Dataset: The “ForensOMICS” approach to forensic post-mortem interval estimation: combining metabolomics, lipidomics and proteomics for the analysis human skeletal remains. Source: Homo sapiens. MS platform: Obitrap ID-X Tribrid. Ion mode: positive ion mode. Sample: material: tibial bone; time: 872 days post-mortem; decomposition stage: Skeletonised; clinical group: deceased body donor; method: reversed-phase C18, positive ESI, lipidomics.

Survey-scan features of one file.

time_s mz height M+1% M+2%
208 556.4572 3.2e6 33 9
211 904.6921 3.7e6 51 19
216 860.6663 5.9e6 46 13
216 856.6497 4.3e6 53 22
217 700.5352 3.3e6 43 -
217 672.5041 3.0e6 54 17
220 816.6399 3.3e6 - -
230 1003.7411 4.1e6 55 23
230 977.7261 3.8e6 54 18
243 814.0742 4.1e6 57 -
243 710.5564 3.4e6 41 -
243 770.5493 3.2e6 - -
243 684.5401 3.2e6 35 -
255 992.7407 3.0e6 68 -
266 668.5456 6.2e6 - -
269 670.5605 5.9e6 40 9
269 696.5763 5.6e6 50 -
269 464.3736 4.5e6 - -
269 694.5612 4.1e6 46 -
286 817.5790 3.2e6 - -
288 812.6232 4.8e6 44 30
288 810.6079 3.1e6 55 -
289 994.7536 6.0e6 60 -
290 838.6386 6.5e6 57 -
292 840.6529 4.4e6 49 21
292 843.5917 4.1e6 55 -
292 866.6699 4.0e6 52 25
292 1022.7846 3.6e6 60 26
292 836.6236 3.3e6 - -
312 978.7583 4.5e6 - -
317 675.5433 1.8e7 44 10
325 701.5590 1.8e7 43 10
328 668.5461 5.2e6 44 -
328 696.5772 4.8e6 45 -
335 431.3524 3.2e6 32 -
337 680.5820 3.5e6 - -
338 652.5511 4.8e6 42 -
341 553.3896 5.6e6 - -
343 531.4076 6.7e7 33 5
343 576.4653 4.1e7 36 7
343 678.5662 6.5e6 - -
343 812.6236 3.2e6 50 -
347 838.6389 4.7e6 45 -
353 689.5590 1.9e7 41 10
353 652.5510 6.8e6 41 -
353 835.5850 4.3e6 51 -
353 904.6909 3.3e6 - -
359 678.5665 5.7e6 42 -
359 633.5083 3.9e6 45 -
363 719.5698 4.9e6 37 7
365 1036.7702 4.4e6 58 -
368 980.7736 6.6e6 53 -
368 996.7681 4.4e6 51 -
368 778.0459 3.5e6 - -
370 948.7165 4.8e6 57 -
370 1080.7971 4.1e6 61 -
370 797.6323 3.6e6 - -
370 1124.8233 3.6e6 73 30
370 993.7455 3.1e6 - -
373 798.6437 6.6e6 58 -
373 823.6478 5.2e6 - -
373 670.5617 4.5e6 43 -
373 826.6736 4.5e6 42 -
376 822.6444 9.1e6 - -
376 994.7533 4.8e6 - -
376 848.6598 4.3e6 - -
377 824.6592 8.9e6 54 -
377 850.6752 6.4e6 - -
377 992.7424 4.4e6 - -
377 968.7361 4.0e6 - -
377 656.5814 4.0e6 41 -
377 852.6894 3.1e6 50 -
380 654.5668 9.2e6 40 -
380 682.5975 4.7e6 43 -
380 851.6786 3.4e6 - -
380 814.6394 5.4e6 53 -
383 706.5381 4.4e6 43 13
385 703.5747 5.0e8 44 10
385 725.5567 1.9e7 44 12
386 840.6543 4.5e6 52 -
388 950.7269 3.5e6 - -
388 652.5509 3.4e6 40 -
388 976.7431 3.4e6 - -
388 732.5532 2.0e7 47 -
388 783.5719 3.4e6 30 -
390 782.5688 6.6e6 - -
391 798.6439 9.5e6 49 14
393 729.5906 8.9e6 47 -
394 972.7679 3.4e6 57 -
396 824.6598 1.3e7 56 -
396 796.6289 5.9e6 - -
398 813.5726 7.1e6 - -
398 852.6906 7.1e6 53 -
398 593.9438 6.9e6 10 -
398 850.6755 5.8e6 60 -
398 549.4159 5.5e6 57 -
398 756.0326 4.4e6 18 -
398 777.5436 4.3e6 - -
398 956.7733 3.4e6 60 24
398 858.1001 3.4e6 57 -
398 579.9280 3.2e6 - -
399 571.4287 6.6e6 - -
399 689.9934 5.1e6 22 -
399 680.5822 4.1e6 52 -
399 638.4714 3.9e6 - -
399 658.5100 3.3e6 - -
399 792.5624 3.3e6 52 -
399 616.4581 3.1e6 - -
401 758.5689 6.5e7 46 13
402 983.7938 3.1e6 54 -
405 960.7483 7.0e6 58 -
405 784.5846 6.2e6 42 13
405 982.7891 5.7e6 - -
405 970.7526 4.8e6 - -
405 988.7781 3.8e6 - -
405 998.7840 3.5e6 - -
405 827.6789 3.1e6 - -
406 492.4780 3.8e6 35 -
406 510.4883 3.3e6 41 -
409 705.5904 4.1e7 40 12
409 971.7557 3.3e6 - -
411 826.6741 5.6e6 - -
414 536.5041 4.4e6 40 -
414 518.4935 3.3e6 35 -
416 527.4028 4.5e6 - -
416 536.1656 4.9e6 52 31
417 717.5905 2.5e7 44 12
417 810.6804 5.1e6 41 -
417 958.7328 3.0e6 56 -
418 782.6498 4.7e6 52 -
418 746.5661 3.5e6 - -
421 836.6961 3.2e6 - -
422 808.6654 4.8e6 66 -
428 936.7475 1.7e7 56 -
428 954.7571 6.9e6 - -
428 882.7011 3.5e6 61 -
428 968.7320 3.2e6 - -
429 980.7737 7.2e6 62 -
429 978.7584 6.4e6 70 -
429 994.7526 3.2e6 69 -
429 908.7173 1.3e7 64 -
429 952.7429 7.5e6 62 -
429 996.7680 3.7e6 60 -
430 955.7617 4.1e6 95 -
430 742.5746 3.9e6 50 -
430 1012.8004 3.6e6 59 -
430 913.6728 3.4e6 - -
430 866.7060 3.4e6 - -
432 962.7637 1.6e7 61 -
432 934.7330 1.5e7 67 -
432 892.7218 5.3e6 - -
432 939.6883 4.2e6 61 -
433 972.7690 4.8e6 60 -
433 628.5508 4.0e6 52 -
437 654.5666 5.6e6 52 -
438 744.5890 6.9e6 50 14
438 682.5978 4.7e6 46 19
441 798.6443 6.7e6 59 14
441 988.7796 5.4e6 72 -
441 734.5693 1.2e8 44 11
441 961.7514 6.9e6 - -
441 948.7176 3.8e6 - -
441 857.5987 3.6e6 - -
441 756.5489 3.3e6 45 -
441 904.6914 3.3e6 - -
441 770.6076 3.2e6 51 -
446 760.5847 2.1e8 48 12
446 731.6062 9.3e7 46 11
446 782.5665 6.5e6 49 12
446 753.5881 3.8e6 53 -
447 810.6003 6.3e6 55 15
450 960.7488 1.1e7 - -
450 1022.8214 3.2e6 - -
453 757.6218 9.3e6 50 14
453 944.7531 8.0e6 - -
455 945.7556 5.2e6 - -
455 967.7980 4.9e6 - -
455 943.7220 4.8e6 - -
455 916.7226 4.4e6 - -
455 890.7067 3.6e6 59 -
458 786.6004 3.2e7 51 16
459 884.7169 3.1e6 71 -
461 823.6478 3.1e6 - -
463 910.7329 1.2e7 61 -
463 939.7670 8.8e6 - -
463 822.6444 5.6e6 - -
463 1036.7701 4.6e6 - -
463 1168.8495 4.5e6 59 22
463 1014.8149 3.4e6 62 35
463 949.7153 3.1e6 - -
463 1081.8001 3.1e6 35 -
464 538.5193 6.2e7 38 8
464 560.5011 6.2e6 34 9
464 854.6699 3.4e6 61 -
465 520.5089 4.5e7 40 8
466 733.6217 8.9e6 41 9
467 726.5878 7.1e6 40 27
467 868.7213 3.5e6 65 30
467 796.6287 5.9e6 53 -
468 608.5247 4.0e6 43 -
469 718.5742 4.2e6 45 -
471 752.6029 8.7e6 51 -
472 941.7044 7.2e6 50 -
472 744.5882 3.8e6 30 -
472 745.6220 3.2e6 48 -
473 936.7485 4.0e7 60 -
475 721.5932 3.4e6 - -
476 685.4352 5.5e6 47 -
477 663.4535 1.9e8 47 12
477 680.4797 1.2e8 50 12
477 720.5897 7.0e6 - -
477 708.5112 1.2e8 47 12
477 736.5425 4.3e6 58 -
478 634.5403 5.7e6 42 12
478 810.6445 5.6e6 59 -
478 736.6082 4.3e6 40 -
478 778.6185 4.0e6 60 -
479 746.6054 1.3e7 49 15
479 991.7989 1.1e7 - -
479 967.7200 9.5e6 68 -
480 962.7644 6.0e7 67 -
480 990.7956 1.7e7 - -
480 925.7088 5.4e6 60 -
480 762.6240 4.0e6 47 -
480 860.6647 3.2e6 - -
481 698.5562 5.0e6 38 24
484 974.7998 1.2e7 63 -
484 798.6450 8.5e6 55 20
484 724.5722 5.8e6 43 -
484 893.7248 5.3e6 - -
484 772.6176 4.1e6 - -
484 540.5351 4.0e6 44 -
484 826.6746 3.6e6 - -
484 837.6631 3.5e6 - -
484 828.6549 3.0e6 57 21
487 951.7248 6.3e6 91 -
487 792.6345 3.9e6 - -
487 862.6753 3.6e6 - -
487 866.7057 3.0e6 - -
489 946.7690 3.8e7 60 -
489 892.7221 7.9e6 - -
489 917.7084 3.5e6 - -
489 923.6937 3.3e6 54 -
489 918.7382 2.0e7 63 -
489 912.7486 1.8e7 62 20
490 973.7876 4.6e6 - -
490 949.7143 3.8e6 - -
490 710.5929 3.1e6 55 -
492 750.5872 4.1e6 49 -
492 762.6002 1.4e7 43 14
494 768.6338 4.8e6 - -
494 794.6497 6.1e6 - -
494 752.6025 4.1e6 - -
494 909.7178 3.6e6 - -
496 788.6159 3.3e7 48 12
496 736.6087 4.1e6 51 -
496 877.7288 3.7e6 - -
497 792.6343 5.6e6 45 -
497 759.6374 3.8e7 49 13
497 782.6150 3.0e6 61 -
498 944.7539 2.1e7 60 -
499 972.7844 7.3e6 - -
499 890.7074 6.2e6 58 -
499 818.6500 4.4e6 51 -
499 811.6685 3.7e7 54 16
501 728.6024 4.4e6 52 -
501 943.7221 7.7e6 - -
501 917.7244 4.0e6 - -
502 740.6037 7.1e6 45 -
503 964.7803 6.1e7 68 -
503 938.7647 5.6e7 59 -
503 785.6532 2.2e7 52 17
503 992.8113 1.6e7 60 -
503 824.6606 1.5e7 50 -
503 969.7370 9.9e6 71 -
503 766.6189 7.9e6 - -
503 836.6601 6.2e6 - -
503 778.6190 3.2e6 52 -
505 916.7230 6.8e6 - -
505 928.7597 5.2e6 59 -
505 820.6650 4.5e6 - -
505 767.6221 4.0e6 - -
505 994.7534 3.7e6 66 -
507 942.7374 4.7e6 - -
508 742.6188 4.1e6 60 -
509 728.6025 8.9e6 46 13
511 726.6241 7.3e6 44 8
511 809.6978 4.7e6 54 -
511 781.6686 4.6e6 - -
511 949.7881 2.2e7 - -
511 764.6394 1.2e7 49 -
511 976.8153 7.8e6 66 -
511 768.6337 5.2e6 59 -
512 754.6188 4.0e7 48 13
512 953.7417 5.0e6 - -
512 792.6340 5.0e6 53 -
512 753.6427 3.8e6 53 -
512 783.6509 3.5e6 27 -
512 759.5739 3.0e6 52 -
513 610.5402 1.1e7 40 9
513 850.6753 7.9e6 61 -
513 752.6393 7.6e6 - -
513 785.5897 3.4e6 55 -
513 835.7131 3.0e6 42 -
514 780.6344 5.0e7 49 18
514 808.6642 9.0e6 - -
514 853.7275 5.9e6 49 -
514 790.6550 5.8e6 60 -
514 807.6836 3.5e6 - -
515 566.5506 9.3e6 40 -
515 548.5402 5.9e6 31 -
516 922.7685 3.5e7 55 -
516 920.7534 3.1e7 61 -
516 636.5562 3.0e7 44 10
516 826.6754 8.3e6 49 17
516 954.7556 7.0e6 - -
516 879.7441 6.2e6 52 -
516 980.7736 4.7e6 56 -
516 809.6673 4.5e6 - -
516 911.7340 4.3e6 - -
516 867.7086 3.4e6 - -
516 776.6390 3.0e6 - -
516 716.6186 3.1e6 - -
517 799.6683 8.4e6 58 14
519 838.6755 1.7e7 56 24
520 948.7843 3.6e7 - -
520 806.6498 2.4e7 50 -
520 864.6910 1.3e7 56 -
520 773.6528 8.4e6 53 13
520 910.7312 5.9e6 - -
520 975.8036 4.8e6 - -
520 834.6810 4.3e6 - -
520 778.6544 3.9e6 48 -
520 870.7345 3.5e6 58 -
520 869.7231 3.5e6 - -
521 940.7798 4.3e7 64 19
521 896.7524 1.6e7 58 22
521 968.8086 1.2e7 59 17
521 894.7374 1.0e7 - -
521 935.7348 3.5e6 - -
521 764.6393 1.4e7 50 -
521 809.6975 4.7e6 61 -
521 901.7102 3.0e6 35 -
523 937.7510 8.2e6 - -
523 790.6550 9.9e6 - -
523 895.7407 7.3e6 - -
523 712.5720 3.8e6 51 -
523 835.7132 3.4e6 54 -
524 826.6760 5.8e6 62 25
524 934.7322 4.5e6 - -
524 770.6486 3.1e6 - -
524 726.5877 1.1e7 47 -
524 960.7482 4.5e6 - -
526 796.6653 1.4e7 47 -
526 852.6909 4.7e6 44 -
526 738.5877 3.3e6 49 -
527 936.7477 1.2e7 - -
527 750.6238 3.8e6 50 -
527 752.6031 1.3e7 48 -
527 967.7987 1.2e7 - -
527 974.7999 7.1e6 - -
527 994.8256 4.0e6 67 27
528 754.6177 1.3e7 45 -
528 925.7878 1.1e7 25 -
528 953.8184 3.5e6 - -
528 820.6653 1.6e7 55 -
528 929.7409 3.4e6 - -
530 855.7423 3.5e6 58 20
531 846.6807 8.5e6 - -
532 712.6083 3.2e6 50 -
533 738.6242 1.3e7 54 -
533 767.6575 3.2e6 - -
535 765.6428 9.6e6 - -
536 822.6800 1.5e7 56 -
536 740.6369 4.0e6 47 -
536 978.8301 3.4e6 - -
537 764.6395 1.9e7 - -
537 918.7380 1.6e7 64 -
537 848.6957 1.5e7 53 -
537 820.6651 1.2e7 55 -
537 850.7101 7.9e6 53 -
537 792.6692 7.6e6 50 -
537 813.6837 1.3e8 53 15
537 835.6672 5.4e6 45 15
538 846.6807 8.6e6 60 -
539 944.7534 1.3e7 62 -
541 787.6683 8.3e7 50 14
541 809.6525 3.1e6 55 -
541 770.6490 1.3e7 50 15
542 768.6344 1.9e7 51 -
542 756.6342 1.6e7 52 14
542 791.6583 5.7e6 - -
542 818.6856 3.9e6 54 -
542 942.7874 3.4e6 - -
543 754.6551 1.8e7 51 -
543 796.6646 1.3e7 52 -
543 876.7267 1.1e7 56 -
543 881.7593 5.5e6 44 -
543 740.6393 4.7e6 43 -
543 736.6087 3.5e6 45 -
